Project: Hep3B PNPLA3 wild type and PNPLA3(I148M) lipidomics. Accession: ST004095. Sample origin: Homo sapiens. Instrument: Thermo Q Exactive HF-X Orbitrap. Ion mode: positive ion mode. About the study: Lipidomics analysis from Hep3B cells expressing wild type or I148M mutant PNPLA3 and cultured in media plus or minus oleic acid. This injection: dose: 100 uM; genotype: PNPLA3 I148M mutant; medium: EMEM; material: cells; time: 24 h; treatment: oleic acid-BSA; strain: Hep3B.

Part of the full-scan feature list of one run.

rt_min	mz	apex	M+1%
7.48	385.2733	1.9e6	30
7.48	729.6500	8.3e5	52
7.48	867.5163	7.5e5	54
7.48	759.6717	6.6e5	-
7.50	745.6562	6.4e6	39
7.50	725.6872	1.1e6	-
7.57	606.4490	1.7e6	38
7.59	564.4022	1.1e6	37
7.62	673.5277	2.4e6	38
7.64	747.6770	7.1e5	-
7.65	774.5637	7.1e5	53
7.76	538.3865	5.8e5	33
7.91	836.5435	6.8e5	52
8.05	366.3728	2.4e6	27
8.05	720.5165	7.8e5	39
8.14	661.5275	1.5e6	42
8.24	676.4908	7.8e5	40
8.26	798.5636	1.0e6	52
8.26	822.5640	6.3e5	48
8.40	818.5899	8.2e5	49
8.41	776.5782	1.7e6	48
8.41	719.5696	1.3e6	43
8.44	748.5465	6.3e5	-
8.49	687.5431	1.2e6	35
8.49	824.5791	6.4e5	-
8.55	752.5220	3.2e6	50
8.55	850.2506	1.2e6	-
8.55	851.2512	1.0e6	80
8.56	802.5946	5.6e5	48
8.61	429.3725	1.7e6	-
8.61	430.3792	1.3e6	34
8.61	469.3650	1.2e6	37
8.61	448.3905	7.4e5	34
8.63	717.5539	2.5e6	43
8.66	271.1513	7.5e5	-
8.69	679.5746	1.3e6	49
8.76	812.5433	8.1e5	48
8.78	498.4511	5.9e5	29
8.79	520.4334	5.8e5	32
8.81	736.4905	1.0e6	50
